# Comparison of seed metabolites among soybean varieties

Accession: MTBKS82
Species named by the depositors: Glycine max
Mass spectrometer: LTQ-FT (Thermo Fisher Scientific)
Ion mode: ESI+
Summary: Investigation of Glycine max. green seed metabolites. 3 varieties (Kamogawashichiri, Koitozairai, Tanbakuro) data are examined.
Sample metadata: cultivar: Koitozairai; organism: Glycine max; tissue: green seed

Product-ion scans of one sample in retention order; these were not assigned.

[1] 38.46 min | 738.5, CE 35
597.5 100
598.5 29

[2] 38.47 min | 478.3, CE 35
245.4 3
263.4 3
337.4 86
338.5 16
417.2 4
460.3 100
461.3 16

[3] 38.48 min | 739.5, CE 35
597.5 100
598.5 41
599.6 8

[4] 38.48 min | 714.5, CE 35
516.5 2
534.4 15
573.5 100
574.6 33
600.6 6
601.6 3
602.7 2
695.7 7
696.4 97

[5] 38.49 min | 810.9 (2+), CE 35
665.9 6
666.6 10
680.1 62
681.2 11
722.5 9
723.2 9
727.7 4
736.6 100
737.7 20
788.1 15
793.7 9
994.7 6
1065.6 9
1066.6 5
1164.6 23
1165.6 14
1221.7 11
1222.6 5

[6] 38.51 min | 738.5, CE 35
597.5 100
598.5 28

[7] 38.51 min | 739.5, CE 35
597.5 100
598.5 41
599.6 5

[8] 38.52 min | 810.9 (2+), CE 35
666.1 17
680.2 59
681.1 16
722.7 16
728.3 7
736.6 100
737.6 20
787.9 11
788.6 9
793.2 11
794.3 6
994.6 5
1065.6 11
1066.6 5
1164.6 20
1165.6 13
1221.6 7
1222.7 9

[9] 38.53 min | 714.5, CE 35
534.4 13
552.1 4
573.5 100
574.5 31
599.7 2
600.6 8
601.6 5
696.4 90

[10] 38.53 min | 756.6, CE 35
306.5 30
390.7 17
500.5 29
596.4 18
601.0 20
613.5 87
643.4 86
644.4 17
693.3 17
694.3 18
696.3 27
697.2 31
707.3 20
719.0 22
736.5 70
737.3 100
738.6 26
739.6 21

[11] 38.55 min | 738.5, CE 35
597.5 100
598.5 28

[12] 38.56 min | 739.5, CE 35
597.5 100
598.5 42
599.6 6

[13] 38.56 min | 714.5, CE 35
516.6 4
534.5 15
573.5 100
574.6 31
600.5 8
601.6 4
696.3 95

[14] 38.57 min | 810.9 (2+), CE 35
666.2 22
671.5 4
680.1 63
681.2 14
722.7 19
727.8 9
736.7 100
737.6 26
788.3 17
793.6 5
994.5 6
1065.6 11
1066.6 7
1164.6 25
1165.7 13
1166.7 6
1221.6 7
1222.7 8

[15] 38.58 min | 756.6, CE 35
500.5 19
573.6 24
574.6 24
598.8 13
613.4 100
614.1 18
625.7 43
626.5 13
627.7 18
643.5 20
644.5 39
645.4 14
666.0 10
719.2 25
720.8 14
736.5 43
737.4 47
738.6 32

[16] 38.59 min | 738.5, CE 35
597.5 100
598.6 31

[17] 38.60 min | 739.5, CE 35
597.5 100
598.5 39
599.5 6

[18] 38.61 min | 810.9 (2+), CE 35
308.3 4
665.9 9
666.5 8
679.9 40
680.6 34
722.7 18
727.7 5
736.7 100
737.6 23
788.2 16
793.3 7
1065.6 8
1066.6 4
1164.6 19
1165.6 12
1166.7 5
1221.6 8
1222.6 6

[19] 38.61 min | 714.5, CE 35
534.4 13
573.5 100
574.5 33
600.6 8
601.6 7
696.4 81

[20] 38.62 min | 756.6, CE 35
335.5 38
500.9 18
543.7 23
553.8 20
595.6 16
599.4 20
611.6 24
613.4 78
614.6 35
615.6 24
623.3 17
643.5 68
644.4 26
645.4 25
719.6 23
736.5 62
737.4 100
738.5 91

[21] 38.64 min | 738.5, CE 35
597.5 100
598.6 33

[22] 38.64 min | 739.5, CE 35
597.5 100
598.5 41
599.5 5

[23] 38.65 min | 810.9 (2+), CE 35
666.2 17
667.0 7
680.1 69
681.2 11
722.8 15
736.6 100
737.7 17
788.1 20
789.0 5
793.6 8
994.7 5
1065.6 8
1066.6 5
1164.6 21
1165.6 13
1166.8 5
1221.7 8
1222.7 5

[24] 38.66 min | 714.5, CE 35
516.5 2
534.5 16
551.9 2
573.5 100
574.6 37
600.5 9
601.5 6
602.5 2
695.8 6
696.4 76

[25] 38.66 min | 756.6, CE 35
310.1 15
313.5 14
363.1 18
496.5 14
500.5 14
570.7 14
613.5 100
614.6 42
615.4 20
627.7 14
642.7 35
643.6 39
644.5 34
697.3 33
704.4 15
711.3 13
737.0 30
737.7 40

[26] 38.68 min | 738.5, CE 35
597.5 100
598.5 36

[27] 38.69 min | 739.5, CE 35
597.5 100
598.5 37
599.6 7

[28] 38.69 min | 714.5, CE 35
534.4 10
573.5 100
574.6 34
600.5 7
601.5 4
696.4 71

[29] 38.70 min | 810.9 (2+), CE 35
666.2 30
667.0 7
680.1 99
681.0 16
722.4 10
723.1 15
727.7 10
736.4 94
737.1 100
788.0 19
788.8 11
793.2 10
994.5 8
1065.6 14
1164.6 30
1165.6 18
1221.6 11
1222.6 13

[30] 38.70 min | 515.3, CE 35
187.3 4
207.1 3
243.3 7
261.3 10
303.4 3
335.4 7
352.7 6
353.4 76
370.3 4
371.3 13
405.4 8
419.4 15
423.4 8
437.3 15
443.4 8
461.4 18
479.4 21
497.3 100

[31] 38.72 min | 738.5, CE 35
597.5 100
598.5 35

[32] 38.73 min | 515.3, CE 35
243.1 5
261.4 15
335.3 13
353.4 90
371.2 13
372.3 4
377.5 3
385.0 2
395.4 3
405.2 6
419.3 13
423.0 6
437.3 12
449.5 3
461.4 10
479.4 25
497.4 100
498.4 3

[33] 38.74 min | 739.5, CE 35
597.5 100
598.5 35
599.6 6

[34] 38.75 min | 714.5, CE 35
516.5 3
534.4 17
573.5 100
574.5 29
599.5 2
600.6 7
601.6 6
696.4 80

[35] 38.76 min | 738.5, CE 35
597.5 100
598.5 31

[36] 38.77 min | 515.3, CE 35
187.2 3
243.3 10
261.3 14
313.4 3
335.2 14
353.4 81
371.3 13
377.4 7
395.5 6
403.2 7
405.3 8
419.5 14
420.4 5
437.4 16
443.3 5
461.4 14
479.4 22
497.4 100

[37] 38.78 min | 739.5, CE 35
597.5 100
598.5 43
599.5 6

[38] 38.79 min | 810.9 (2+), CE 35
665.9 10
666.6 8
680.1 60
681.1 10
722.7 18
723.5 6
727.7 4
736.7 100
737.6 18
788.2 14
789.2 5
793.7 4
1065.5 8
1164.6 18
1165.6 10
1166.7 4
1221.6 10
1222.7 6

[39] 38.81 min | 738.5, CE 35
597.5 100
598.5 36

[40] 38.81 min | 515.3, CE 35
243.2 9
261.3 14
279.4 4
335.4 15
353.4 96
371.1 18
372.0 5
377.3 6
387.3 4
395.4 7
419.3 13
420.4 5
437.2 19
443.4 8
449.4 4
461.4 8
479.4 21
497.4 100

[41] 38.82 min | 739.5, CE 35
597.5 100
598.5 40
599.6 7

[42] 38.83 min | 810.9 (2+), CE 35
666.1 20
679.9 34
680.6 30
722.7 15
723.7 5
727.7 7
736.6 100
737.6 23
788.2 19
789.2 6
792.8 5
793.6 10
994.5 6
1065.6 8
1164.7 18
1165.6 15
1221.6 10
1222.7 7

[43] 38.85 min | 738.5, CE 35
597.5 100
598.5 29

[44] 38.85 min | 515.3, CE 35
243.4 6
261.4 22
352.7 5
353.4 98
369.3 6
371.2 15
375.5 5
377.4 7
395.4 6
405.2 17
419.2 14
437.3 8
443.4 5
449.5 6
459.3 5
461.3 17
479.4 19
497.3 100

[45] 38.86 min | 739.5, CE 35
597.6 100
598.5 39
599.6 5

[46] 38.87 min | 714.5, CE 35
516.6 2
534.4 8
552.2 2
573.5 100
574.5 37
600.6 8
601.5 7
696.3 63

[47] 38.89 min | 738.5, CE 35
597.5 100
598.6 30

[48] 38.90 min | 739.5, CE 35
597.5 100
598.5 37
599.6 7

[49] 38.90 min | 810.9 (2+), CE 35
666.2 18
680.1 61
681.1 12
722.6 14
727.7 6
736.6 100
737.7 27
788.2 17
792.9 7
793.7 5
994.6 6
1065.6 11
1066.6 7
1164.6 30
1165.6 14
1166.6 6
1221.7 9
1222.7 5

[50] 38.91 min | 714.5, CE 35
534.4 8
573.4 100
574.5 32
600.6 9
601.5 3
696.3 65

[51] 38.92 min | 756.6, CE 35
421.6 19
500.7 31
585.1 12
597.3 24
613.5 100
614.6 46
629.3 23
639.3 21
643.5 93
644.2 22
645.3 32
660.5 17
719.3 48
723.0 13
734.5 15
736.2 24
737.7 85
738.5 29

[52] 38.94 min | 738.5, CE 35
597.5 100
598.6 30

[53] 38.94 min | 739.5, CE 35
597.5 100
598.5 39
599.5 3

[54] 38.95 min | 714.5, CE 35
516.6 2
534.5 9
573.5 100
574.5 36
600.5 6
601.5 6
696.4 59

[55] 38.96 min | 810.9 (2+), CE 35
666.1 26
667.1 9
680.1 88
681.0 15
722.7 26
727.7 11
736.4 100
737.2 85
788.2 24
793.3 11
994.7 7
1065.6 13
1066.6 9
1164.7 33
1165.6 16
1166.6 7
1221.7 10
1222.7 11

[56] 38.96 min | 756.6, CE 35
373.6 8
479.5 11
512.1 11
599.3 10
613.6 100
614.7 23
625.3 31
626.6 15
627.6 16
643.5 75
644.5 45
645.8 9
681.5 18
708.1 8
723.5 14
737.4 34
738.5 28
739.6 14

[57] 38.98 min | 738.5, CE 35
597.5 100
598.5 33

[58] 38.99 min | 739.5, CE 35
597.5 100
598.5 38
599.4 5

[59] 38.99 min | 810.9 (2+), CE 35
666.1 20
679.8 35
680.6 40
722.4 11
723.2 11
727.7 6
736.7 100
737.6 20
788.2 17
789.0 5
793.4 8
994.5 7
1065.7 9
1164.7 18
1165.7 12
1166.8 4
1221.7 10
1222.6 6

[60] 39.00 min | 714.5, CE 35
534.4 8
573.5 100
574.6 34
599.8 2
600.6 9
601.5 6
696.4 56

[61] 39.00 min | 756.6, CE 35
496.5 15
501.0 10
518.3 11
573.5 28
597.4 44
604.2 12
613.6 100
614.5 33
615.6 19
625.6 32
626.6 27
643.5 28
644.5 27
719.3 11
720.4 14
721.3 37
736.4 22
738.4 26

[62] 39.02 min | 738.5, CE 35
597.5 100
598.5 31

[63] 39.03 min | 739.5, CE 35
597.5 100
598.5 39
599.6 7

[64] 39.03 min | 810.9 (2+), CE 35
666.2 15
667.3 4
679.8 35
680.6 36
681.5 6
722.6 13
723.5 6
727.8 6
736.7 100
737.6 14
788.3 13
793.2 8
994.6 4
1065.6 10
1066.5 5
1164.7 19
1165.7 8
1221.7 7

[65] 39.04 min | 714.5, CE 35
534.6 6
573.5 100
574.6 32
600.6 8
601.5 5
602.6 2
695.7 5
696.4 45

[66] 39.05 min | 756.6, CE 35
496.0 18
501.2 12
518.3 16
607.7 12
613.5 100
614.5 20
625.9 21
626.7 17
627.8 33
643.6 70
644.5 35
645.6 20
702.0 14
720.5 13
734.4 20
736.6 33
737.3 34
738.3 39

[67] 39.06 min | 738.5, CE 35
597.5 100
598.5 26

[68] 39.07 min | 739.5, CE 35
597.5 100
598.5 36
599.5 8

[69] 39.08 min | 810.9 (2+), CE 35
665.9 10
666.6 12
680.1 70
681.1 16
722.3 9
723.1 11
727.6 7
736.7 100
737.5 14
788.2 27
793.6 10
994.6 5
1065.5 9
1066.5 5
1164.7 25
1165.7 10
1221.7 12
1222.7 6

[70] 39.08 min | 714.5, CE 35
534.5 8
573.5 100
574.6 35
600.5 7
601.5 5
696.4 52

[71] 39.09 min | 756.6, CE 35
529.8 17
558.1 27
597.4 11
599.4 12
613.6 100
614.8 35
615.6 15
626.8 19
628.8 13
643.3 57
644.3 27
659.4 13
664.6 16
720.2 11
727.1 14
736.7 59
737.9 55
738.6 18

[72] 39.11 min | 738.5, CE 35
597.5 100
598.6 31

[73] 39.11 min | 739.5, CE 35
597.5 100
598.5 40
599.5 10

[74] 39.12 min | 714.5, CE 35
534.5 7
573.4 100
574.6 37
600.6 9
601.6 7
695.7 6
696.5 46
